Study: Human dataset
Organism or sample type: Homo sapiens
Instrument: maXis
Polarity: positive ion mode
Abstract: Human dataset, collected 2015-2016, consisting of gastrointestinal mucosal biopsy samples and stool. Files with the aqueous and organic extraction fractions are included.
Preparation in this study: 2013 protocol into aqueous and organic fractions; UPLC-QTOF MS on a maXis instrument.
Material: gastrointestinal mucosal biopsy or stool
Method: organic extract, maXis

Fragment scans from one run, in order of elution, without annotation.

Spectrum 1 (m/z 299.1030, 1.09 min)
    114.091(25)
    133.066(23)
    136.059(17)
    137.129(13)
    140.995(14)
    142.069(16)
    151.073(100)
    152.037(15)
    159.013(12)
    160.077(31)
    166.999(12)
    170.041(15)
    185.010(21)
    186.016(25)
    187.026(18)
    188.059(13)
    190.018(19)
    198.040(23)
    199.109(13)
    200.849(15)
    208.889(13)
    212.896(13)
    219.206(13)
    232.835(15)
    238.931(13)
    257.282(14)
    283.128(18)
    299.100(46)

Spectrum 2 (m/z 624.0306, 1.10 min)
    393.969(3)
    455.986(3)
    475.992(3)
    477.987(5)
    540.004(11)
    558.014(4)
    622.028(100)
    624.032(3)

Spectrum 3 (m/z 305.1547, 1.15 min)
    114.090(16)
    120.991(6)
    128.041(6)
    128.118(6)
    133.068(7)
    142.068(29)
    142.085(9)
    144.065(6)
    151.075(100)
    152.038(12)
    158.983(7)
    160.079(35)
    161.073(6)
    162.089(6)
    170.048(21)
    171.051(8)
    188.056(18)
    190.057(6)
    190.109(11)
    190.147(5)
    199.111(22)
    206.072(8)
    211.113(5)
    220.979(5)
    251.144(7)
    266.121(7)
    286.122(6)
    305.156(47)

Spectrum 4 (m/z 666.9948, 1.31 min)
    89.958(13)
    113.961(11)
    136.076(15)
    219.966(11)
    226.979(13)
    246.977(13)
    271.994(12)
    285.147(11)
    285.947(12)
    335.316(13)
    347.913(11)
    376.793(14)
    379.077(11)
    415.988(14)
    467.452(12)
    477.987(20)
    493.007(12)
    516.513(12)
    540.009(22)
    546.899(11)
    551.072(11)
    558.031(12)
    558.075(12)
    576.052(15)
    602.018(28)
    603.042(14)
    622.027(100)
    623.023(18)

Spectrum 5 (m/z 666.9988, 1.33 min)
    131.957(10)
    178.015(10)
    196.102(10)
    227.956(10)
    248.959(11)
    313.198(10)
    322.030(10)
    331.211(11)
    334.930(10)
    348.087(11)
    373.006(11)
    373.966(14)
    391.079(14)
    413.989(10)
    415.158(9)
    415.978(11)
    474.003(11)
    498.095(10)
    498.925(11)
    532.629(13)
    540.003(19)
    541.664(11)
    562.243(9)
    602.024(27)
    603.014(11)
    617.323(11)
    622.027(100)
    623.023(26)

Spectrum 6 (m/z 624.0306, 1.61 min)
    393.969(4)
    413.974(2)
    455.986(2)
    475.992(3)
    477.987(5)
    540.004(13)
    558.014(4)
    622.029(100)
    624.031(2)

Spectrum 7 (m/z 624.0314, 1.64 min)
    393.968(3)
    413.975(2)
    455.985(2)
    475.991(3)
    477.987(5)
    540.004(13)
    558.014(4)
    622.029(100)

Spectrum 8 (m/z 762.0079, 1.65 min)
    136.074(12)
    206.023(12)
    371.966(15)
    404.846(12)
    413.988(12)
    455.986(13)
    540.006(20)
    602.019(42)
    603.018(29)
    609.211(13)
    613.950(14)
    614.344(12)
    622.025(16)
    645.002(13)
    675.966(25)
    677.961(100)
    678.963(24)
    693.974(12)
    694.965(19)
    695.970(76)
    696.975(16)
    705.977(15)
    721.944(35)
    722.116(17)
    722.943(16)
    739.964(76)
    740.067(18)
    740.975(28)

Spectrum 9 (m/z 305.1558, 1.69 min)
    90.948(11)
    115.001(9)
    133.074(13)
    135.113(8)
    147.114(9)
    155.080(15)
    163.031(11)
    169.070(12)
    169.130(9)
    170.048(20)
    173.870(8)
    188.070(9)
    189.854(8)
    190.998(9)
    191.020(10)
    195.101(12)
    201.153(9)
    203.009(9)
    207.117(8)
    220.185(12)
    221.970(12)
    227.027(8)
    229.020(8)
    242.840(9)
    257.135(10)
    265.140(10)
    303.180(8)
    305.154(100)

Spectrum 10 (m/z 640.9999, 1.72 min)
    89.100(9)
    171.010(8)
    208.014(6)
    247.947(7)
    270.001(6)
    274.936(8)
    289.950(9)
    430.914(7)
    479.987(7)
    499.965(7)
    507.697(7)
    518.002(8)
    519.012(8)
    537.999(8)
    540.009(7)
    562.010(11)
    582.014(16)
    584.026(7)
    593.912(7)
    598.465(7)
    599.968(7)
    602.022(100)
    603.018(22)
    603.645(8)
    617.963(10)
    619.597(7)
    620.092(7)
    638.823(7)

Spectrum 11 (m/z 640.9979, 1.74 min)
    99.993(11)
    120.985(10)
    176.929(14)
    245.918(11)
    248.987(11)
    259.727(10)
    274.931(11)
    290.934(11)
    304.292(12)
    310.982(11)
    311.095(10)
    353.962(14)
    375.977(11)
    394.972(12)
    459.979(15)
    485.178(12)
    518.008(28)
    539.996(20)
    582.016(14)
    584.004(11)
    597.961(12)
    598.966(11)
    599.964(17)
    601.212(12)
    602.024(100)
    602.104(18)
    631.993(11)
    640.998(12)

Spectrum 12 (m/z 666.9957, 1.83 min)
    154.003(13)
    227.992(12)
    249.898(11)
    268.100(12)
    287.944(13)
    292.927(17)
    308.254(14)
    309.953(12)
    312.875(16)
    347.050(12)
    375.220(14)
    402.426(12)
    456.992(13)
    473.567(16)
    477.984(13)
    483.035(12)
    488.168(15)
    493.983(13)
    540.006(29)
    558.012(12)
    582.030(20)
    597.891(13)
    602.018(34)
    615.211(12)
    622.026(100)
    623.022(24)
    624.033(18)
    648.987(11)

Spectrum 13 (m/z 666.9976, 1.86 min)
    135.115(8)
    191.028(11)
    268.983(9)
    311.954(8)
    339.222(8)
    350.949(12)
    381.286(9)
    402.051(11)
    404.922(10)
    411.916(10)
    435.908(9)
    460.218(9)
    476.434(9)
    478.992(11)
    482.716(9)
    520.978(9)
    523.612(10)
    533.410(9)
    535.551(11)
    540.007(20)
    541.062(9)
    558.470(14)
    564.910(10)
    602.029(22)
    606.907(11)
    622.029(100)
    623.029(20)
    627.016(9)

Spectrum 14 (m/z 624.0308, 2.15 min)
    393.969(3)
    455.985(3)
    475.991(3)
    477.987(5)
    540.004(12)
    558.013(4)
    622.028(100)
    624.032(2)

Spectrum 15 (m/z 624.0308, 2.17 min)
    331.952(2)
    393.968(3)
    455.985(2)
    475.991(3)
    477.987(5)
    540.004(11)
    558.014(4)
    622.028(100)
    624.030(2)

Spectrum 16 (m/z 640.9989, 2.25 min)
    111.975(10)
    123.993(9)
    125.993(10)
    180.004(8)
    182.966(8)
    201.958(9)
    223.988(8)
    228.899(10)
    258.115(9)
    272.955(10)
    309.134(10)
    325.044(10)
    332.856(11)
    393.971(16)
    430.860(9)
    446.303(11)
    455.986(15)
    477.982(14)
    497.240(9)
    517.990(23)
    522.003(9)
    573.726(11)
    574.841(9)
    582.015(18)
    602.019(100)
    602.129(9)
    622.025(18)
    626.956(9)

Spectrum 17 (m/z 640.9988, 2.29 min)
    185.900(13)
    186.087(12)
    227.926(17)
    242.153(13)
    254.960(14)
    274.945(12)
    289.942(13)
    302.796(12)
    329.966(12)
    338.000(12)
    342.043(15)
    359.174(13)
    374.031(14)
    399.183(12)
    406.852(12)
    523.008(12)
    533.277(13)
    540.006(12)
    549.715(14)
    562.002(19)
    563.002(17)
    582.001(24)
    602.021(100)
    603.019(23)
    612.291(13)
    612.360(12)
    619.003(12)
    622.015(14)

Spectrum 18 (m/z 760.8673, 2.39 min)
    141.098(19)
    169.092(31)
    195.070(10)
    213.082(21)
    240.129(48)
    241.075(24)
    284.125(11)
    298.132(12)
    311.165(14)
    324.109(10)
    342.121(100)
    343.123(17)
    360.131(30)
    413.156(60)
    414.158(19)
    426.225(11)
    431.168(20)
    444.234(27)
    461.745(10)
    479.250(15)
    545.782(13)
    546.292(11)
    602.004(14)
    612.321(17)
    613.319(14)
    677.955(15)
    695.964(12)
    721.929(10)

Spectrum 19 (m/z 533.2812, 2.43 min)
    129.100(19)
    159.113(14)
    169.093(18)
    173.124(100)
    183.107(11)
    185.126(20)
    187.103(19)
    201.118(63)
    203.135(15)
    204.133(14)
    213.122(25)
    216.125(19)
    226.116(22)
    244.123(52)
    290.161(14)
    309.147(14)
    312.185(23)
    313.142(50)
    314.147(17)
    327.157(33)
    331.155(44)
    342.192(11)
    366.171(12)
    381.201(19)
    398.232(11)
    416.241(20)
    426.219(16)
    427.234(14)

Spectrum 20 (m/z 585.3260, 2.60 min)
    110.069(17)
    129.100(48)
    141.104(12)
    143.044(15)
    169.095(32)
    171.110(14)
    185.055(29)
    197.128(15)
    202.079(31)
    203.135(17)
    212.066(15)
    213.050(24)
    225.117(16)
    228.128(13)
    229.153(12)
    230.075(100)
    230.148(29)
    242.148(17)
    280.128(15)
    282.144(13)
    299.173(45)
    300.189(23)
    313.162(22)
    315.165(17)
    326.139(18)
    343.156(15)
    428.281(14)
    558.015(18)

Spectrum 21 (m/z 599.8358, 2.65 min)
    102.054(97)
    120.065(61)
    120.079(44)
    143.115(42)
    155.082(41)
    187.108(49)
    189.084(36)
    197.127(36)
    199.180(37)
    207.131(57)
    212.137(38)
    215.138(62)
    217.081(76)
    221.125(40)
    233.147(100)
    252.134(41)
    266.147(49)
    294.179(82)
    326.227(37)
    339.163(57)
    344.191(67)
    418.218(86)
    438.234(44)
    439.092(47)
    441.246(51)
    526.286(42)
    527.280(37)
    538.299(45)

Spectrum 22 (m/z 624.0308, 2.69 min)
    393.969(3)
    455.985(3)
    475.991(3)
    477.987(5)
    540.004(12)
    558.014(4)
    622.028(100)
    624.031(2)

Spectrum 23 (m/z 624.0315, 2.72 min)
    393.968(3)
    455.985(3)
    475.991(2)
    477.987(5)
    540.004(12)
    558.014(5)
    622.029(100)
    624.031(2)

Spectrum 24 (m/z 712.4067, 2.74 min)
    120.078(6)
    127.083(5)
    129.100(7)
    136.073(6)
    155.078(21)
    156.009(5)
    187.139(13)
    199.177(5)
    203.132(6)
    215.133(13)
    225.110(6)
    240.127(6)
    243.126(9)
    256.121(6)
    258.094(5)
    284.117(65)
    285.121(9)
    286.011(6)
    300.149(5)
    369.202(15)
    397.198(39)
    468.234(7)
    486.242(100)
    487.247(22)
    488.252(8)
    500.195(5)
    599.327(5)
    623.369(6)

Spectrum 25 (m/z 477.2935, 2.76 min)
    129.099(23)
    130.083(15)
    147.109(20)
    155.077(71)
    156.007(18)
    157.127(10)
    187.065(20)
    199.175(74)
    200.132(11)
    215.133(11)
    218.145(32)
    226.117(16)
    227.168(51)
    228.169(12)
    243.128(11)
    256.121(22)
    257.122(13)
    279.112(11)
    284.116(100)
    285.121(27)
    300.148(11)
    307.667(23)
    314.162(11)
    331.224(22)
    369.205(24)
    370.202(12)
    397.197(41)
    468.235(19)

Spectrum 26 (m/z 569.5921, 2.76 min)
    108.042(8)
    130.013(2)
    156.008(100)
    157.010(6)
    158.003(3)
    237.118(3)
    285.014(69)
    286.016(6)
    287.011(19)
    288.013(2)

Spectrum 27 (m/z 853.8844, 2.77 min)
    110.071(25)
    120.079(44)
    136.072(19)
    156.009(22)
    195.081(18)
    211.140(27)
    228.128(19)
    229.114(18)
    235.117(30)
    237.118(100)
    265.112(69)
    266.113(18)
    283.134(18)
    284.119(18)
    285.014(28)
    287.127(19)
    326.214(19)
    491.212(21)
    497.201(27)
    574.225(21)
    598.271(21)
    600.263(21)
    646.280(28)
    647.792(23)
    648.296(18)
    662.791(23)
    722.313(19)
    795.337(20)

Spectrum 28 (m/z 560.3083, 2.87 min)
    102.067(28)
    120.079(5)
    124.078(6)
    133.085(43)
    134.088(8)
    136.074(6)
    144.077(7)
    155.096(15)
    173.122(5)
    177.111(23)
    179.116(5)
    181.102(6)
    189.030(5)
    201.118(7)
    244.099(5)
    251.076(6)
    256.171(6)
    265.165(5)
    287.175(5)
    340.684(5)
    353.071(5)
    365.675(5)
    451.974(5)
    499.236(5)
    509.346(5)
    557.298(6)
    557.796(25)
    560.305(100)

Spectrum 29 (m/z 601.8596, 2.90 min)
    102.066(67)
    111.072(22)
    120.082(16)
    122.063(13)
    124.081(36)
    129.104(13)
    133.087(100)
    134.091(23)
    136.075(17)
    144.076(32)
    146.097(24)
    166.089(37)
    168.107(13)
    177.112(79)
    182.063(12)
    193.078(19)
    197.131(13)
    210.117(18)
    221.136(16)
    227.124(15)
    281.113(17)
    310.141(15)
    318.096(19)
    321.124(25)
    331.168(15)
    343.174(15)
    360.120(15)
    586.274(13)

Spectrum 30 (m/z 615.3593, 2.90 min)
    121.103(19)
    124.083(21)
    129.103(22)
    133.087(72)
    134.088(28)
    143.122(19)
    144.076(50)
    146.101(22)
    156.068(20)
    166.089(31)
    167.089(20)
    169.137(24)
    177.112(100)
    188.110(21)
    199.122(21)
    213.086(20)
    217.132(28)
    265.188(21)
    293.069(19)
    328.662(22)
    329.190(47)
    369.188(19)
    435.213(21)
    447.690(23)
    450.247(21)
    507.281(28)
    577.581(20)
    612.843(22)

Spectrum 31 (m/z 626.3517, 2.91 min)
    102.067(5)
    124.080(6)
    133.085(16)
    144.076(4)
    146.095(3)
    155.100(6)
    177.112(13)
    221.140(3)
    289.946(3)
    331.957(4)
    354.956(3)
    393.973(4)
    394.975(4)
    415.975(2)
    455.990(3)
    456.989(4)
    477.997(3)
    478.996(5)
    540.009(7)
    541.011(12)
    542.010(5)
    559.027(3)
    560.018(3)
    622.026(5)
    623.035(100)
    623.338(3)
    624.037(36)
    626.351(40)

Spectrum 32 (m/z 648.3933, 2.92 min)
    102.069(35)
    117.092(8)
    120.079(7)
    124.081(32)
    131.065(9)
    132.084(7)
    133.087(100)
    134.090(14)
    144.076(12)
    146.098(13)
    155.100(24)
    166.089(24)
    175.097(9)
    177.113(43)
    188.102(10)
    210.126(9)
    221.139(17)
    241.112(7)
    284.141(12)
    330.189(8)
    331.164(8)
    339.180(8)
    391.191(10)
    479.256(7)
    551.305(9)
    612.084(8)
    645.356(16)
    645.856(8)

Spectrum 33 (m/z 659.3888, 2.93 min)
    102.068(27)
    130.070(15)
    133.087(93)
    134.087(27)
    144.077(53)
    146.097(18)
    166.088(45)
    175.075(19)
    177.115(100)
    178.116(22)
    181.085(26)
    188.106(62)
    221.141(17)
    228.141(41)
    235.085(17)
    255.122(24)
    265.167(17)
    321.994(22)
    369.188(16)
    384.122(19)
    423.172(19)
    447.039(18)
    525.290(21)
    557.763(17)
    569.324(16)
    601.881(18)
    613.354(17)
    626.019(18)

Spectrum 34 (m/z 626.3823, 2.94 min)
    125.993(2)
    177.112(2)
    207.981(2)
    229.059(2)
    271.933(2)
    289.943(3)
    309.962(2)
    311.185(2)
    352.965(3)
    393.978(3)
    414.982(3)
    415.974(3)
    455.992(4)
    456.995(3)
    476.004(3)
    477.000(5)
    477.995(5)
    478.996(7)
    479.990(2)
    540.008(5)
    541.012(13)
    542.013(6)
    559.022(6)
    560.028(3)
    622.034(9)
    623.037(100)
    624.039(40)

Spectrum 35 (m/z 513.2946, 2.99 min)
    102.072(26)
    124.094(35)
    129.101(44)
    133.085(100)
    134.086(32)
    138.983(24)
    139.004(37)
    144.073(34)
    146.098(39)
    147.045(20)
    176.122(21)
    177.002(19)
    177.113(44)
    179.073(23)
    189.045(20)
    221.138(39)
    225.046(19)
    247.128(20)
    257.072(22)
    281.041(20)
    287.152(21)
    289.141(20)
    336.825(19)
    361.129(27)
    382.146(21)
    419.227(20)
    435.216(26)
    455.167(20)

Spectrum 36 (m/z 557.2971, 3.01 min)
    102.062(27)
    111.069(17)
    124.073(30)
    129.093(12)
    130.044(12)
    133.079(100)
    138.026(13)
    144.068(41)
    146.086(39)
    155.089(15)
    160.040(16)
    166.082(20)
    168.096(15)
    177.104(57)
    183.053(13)
    188.095(18)
    196.078(13)
    221.127(21)
    227.163(13)
    232.113(18)
    259.073(11)
    284.131(11)
    305.142(16)
    375.179(22)
    393.212(11)
    437.215(25)
    523.254(17)
    555.266(13)

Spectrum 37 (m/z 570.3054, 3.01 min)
    102.063(46)
    113.061(14)
    122.059(15)
    124.074(31)
    129.094(11)
    133.079(100)
    134.082(13)
    138.027(13)
    144.070(62)
    146.088(22)
    155.094(27)
    166.080(40)
    177.104(45)
    184.063(20)
    188.093(26)
    196.077(15)
    199.088(12)
    221.128(28)
    254.127(14)
    277.083(11)
    325.146(12)
    349.171(12)
    393.191(22)
    438.227(12)
    463.232(13)
    481.239(14)
    507.247(14)
    525.270(13)

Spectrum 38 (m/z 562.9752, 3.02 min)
    102.063(36)
    124.075(32)
    125.080(6)
    131.051(6)
    131.066(6)
    133.079(100)
    138.025(6)
    144.071(10)
    146.087(17)
    152.056(9)
    153.060(6)
    155.091(23)
    166.082(11)
    177.104(35)
    188.093(14)
    199.170(9)
    210.100(9)
    221.126(16)
    227.164(13)
    231.103(8)
    232.117(6)
    239.140(6)
    243.112(7)
    271.126(6)
    293.127(8)
    325.156(7)
    416.706(6)
    524.251(6)

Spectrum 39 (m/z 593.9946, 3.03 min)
    56.929(7)
    89.055(6)
    102.062(40)
    111.069(9)
    117.089(9)
    124.075(40)
    133.079(100)
    144.070(12)
    146.087(14)
    155.089(40)
    166.084(33)
    168.100(11)
    177.104(61)
    184.065(7)
    219.113(7)
    221.128(16)
    228.166(8)
    254.128(10)
    265.146(6)
    277.080(10)
    315.815(6)
    319.100(7)
    325.145(12)
    343.146(35)
    344.151(14)
    430.248(7)
    435.185(7)
    591.282(15)

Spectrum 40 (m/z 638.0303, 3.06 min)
    89.057(7)
    102.064(29)
    111.069(9)
    117.089(8)
    124.076(25)
    131.064(12)
    133.081(100)
    144.072(18)
    146.087(22)
    155.093(27)
    157.077(7)
    166.083(18)
    175.090(10)
    177.107(49)
    196.078(8)
    197.112(7)
    218.093(9)
    219.111(9)
    221.131(14)
    232.116(7)
    262.115(7)
    321.159(9)
    325.155(9)
    339.172(7)
    375.179(9)
    479.235(9)
    537.987(9)
    602.000(16)

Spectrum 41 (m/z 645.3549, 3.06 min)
    102.063(29)
    112.042(12)
    115.070(20)
    124.077(37)
    129.097(12)
    131.067(22)
    133.081(77)
    134.081(12)
    137.061(12)
    144.071(53)
    146.086(21)
    147.029(16)
    166.085(27)
    175.090(14)
    177.106(100)
    182.055(15)
    188.097(48)
    202.023(12)
    202.122(14)
    221.129(19)
    244.154(18)
    280.151(21)
    283.163(12)
    349.166(13)
    351.208(12)
    569.293(19)
    626.447(13)
    643.659(15)

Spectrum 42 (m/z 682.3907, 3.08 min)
    102.064(28)
    117.088(6)
    124.076(36)
    128.069(5)
    131.065(10)
    133.082(100)
    134.083(9)
    137.056(7)
    144.072(10)
    146.088(11)
    155.093(19)
    159.099(6)
    166.084(8)
    168.100(11)
    175.091(15)
    177.106(64)
    178.111(9)
    188.098(11)
    210.111(7)
    221.129(11)
    251.112(5)
    299.130(6)
    309.181(6)
    353.201(5)
    381.138(6)
    523.214(5)
    622.008(13)
    673.020(5)

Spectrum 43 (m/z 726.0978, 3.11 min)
    102.067(39)
    111.071(13)
    124.078(26)
    125.005(8)
    131.068(20)
    133.085(100)
    144.075(23)
    146.094(17)
    151.062(9)
    155.098(20)
    166.088(15)
    168.108(15)
    175.106(9)
    177.111(32)
    178.116(10)
    183.111(14)
    188.101(13)
    221.137(9)
    244.124(13)
    309.175(11)
    319.164(12)
    365.198(10)
    375.218(10)
    427.223(17)
    428.242(11)
    448.759(8)
    613.332(10)
    701.423(10)

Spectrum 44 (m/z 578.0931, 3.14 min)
    102.067(63)
    112.049(9)
    113.059(8)
    117.090(6)
    124.079(32)
    133.085(100)
    134.087(6)
    138.031(9)
    144.076(25)
    146.092(27)
    155.075(6)
    155.099(24)
    159.103(7)
    166.087(12)
    168.104(11)
    175.091(7)
    177.110(67)
    178.115(7)
    188.099(8)
    199.123(7)
    205.086(8)
    218.099(10)
    221.137(18)
    245.132(7)
    263.122(7)
    284.134(8)
    393.200(8)
    394.201(8)

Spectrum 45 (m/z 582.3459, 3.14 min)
    102.067(55)
    110.072(9)
    112.052(8)
    124.082(29)
    131.066(10)
    133.084(100)
    144.076(21)
    146.093(19)
    155.097(11)
    159.098(16)
    161.065(10)
    166.088(14)
    167.065(8)
    177.111(52)
    178.117(8)
    184.072(49)
    185.075(8)
    188.102(11)
    218.092(9)
    221.137(14)
    233.065(8)
    243.150(10)
    277.090(8)
    293.134(12)
    311.143(9)
    314.166(9)
    523.271(7)
    558.020(13)

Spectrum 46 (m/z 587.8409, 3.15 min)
    102.067(54)
    117.088(6)
    124.080(50)
    131.070(7)
    133.085(100)
    134.088(13)
    137.063(5)
    144.077(16)
    146.092(25)
    152.057(6)
    155.097(22)
    166.086(10)
    168.105(14)
    175.095(8)
    177.112(50)
    178.113(9)
    196.084(15)
    199.122(7)
    201.113(6)
    210.118(13)
    221.132(8)
    222.143(8)
    314.156(5)
    331.204(6)
    479.236(6)
    481.260(7)
    558.019(10)
    559.015(6)

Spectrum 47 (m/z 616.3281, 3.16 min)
    102.062(74)
    113.053(13)
    117.083(15)
    124.074(41)
    133.078(100)
    134.082(20)
    144.067(81)
    146.084(48)
    155.091(30)
    166.080(30)
    168.094(11)
    175.083(15)
    177.101(95)
    178.106(14)
    188.091(17)
    196.074(14)
    210.103(13)
    221.126(26)
    223.139(12)
    347.124(11)
    347.150(13)
    375.177(11)
    479.213(11)
    481.239(14)
    525.264(12)
    567.262(11)
    569.276(12)
    613.300(10)

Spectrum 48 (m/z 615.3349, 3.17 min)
    102.061(55)
    124.073(31)
    131.062(16)
    133.078(100)
    134.082(13)
    137.058(8)
    138.998(9)
    144.068(31)
    146.086(40)
    147.031(7)
    155.089(21)
    166.081(25)
    168.095(23)
    177.102(35)
    190.111(10)
    199.114(9)
    207.101(8)
    210.101(14)
    221.124(22)
    232.116(9)
    287.128(11)
    419.208(8)
    438.211(8)
    463.231(8)
    481.246(9)
    525.261(12)
    569.281(12)
    613.296(12)

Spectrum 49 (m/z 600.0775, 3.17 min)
    102.061(30)
    111.068(14)
    124.075(50)
    125.000(12)
    131.061(13)
    133.078(100)
    135.095(14)
    139.030(11)
    144.070(10)
    146.086(38)
    155.095(9)
    158.031(9)
    165.041(9)
    168.097(22)
    177.101(28)
    178.108(12)
    189.031(10)
    196.073(11)
    210.104(14)
    218.094(17)
    227.065(10)
    232.117(9)
    233.051(10)
    254.122(10)
    261.100(9)
    311.124(13)
    312.131(11)
    340.010(13)

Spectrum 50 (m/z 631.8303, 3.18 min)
    102.062(48)
    113.053(8)
    115.070(5)
    117.083(6)
    124.074(46)
    133.078(100)
    134.081(12)
    137.053(3)
    144.069(14)
    146.084(27)
    155.090(20)
    159.092(4)
    164.093(4)
    166.079(12)
    168.097(9)
    175.086(8)
    177.101(59)
    178.104(8)
    179.115(3)
    182.048(4)
    188.093(6)
    190.112(7)
    199.111(9)
    205.001(3)
    210.104(6)
    221.124(16)
    232.115(5)
    265.150(3)

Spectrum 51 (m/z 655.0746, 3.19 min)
    102.057(48)
    111.061(3)
    113.047(6)
    115.063(4)
    117.079(5)
    124.068(32)
    131.055(6)
    133.072(100)
    134.077(7)
    138.017(4)
    144.062(16)
    146.079(23)
    155.084(18)
    164.085(4)
    166.073(14)
    168.090(7)
    175.076(11)
    177.094(53)
    178.098(4)
    188.083(9)
    190.101(4)
    199.102(7)
    219.097(4)
    221.115(13)
    254.116(3)
    265.137(4)
    393.169(3)
    481.219(3)
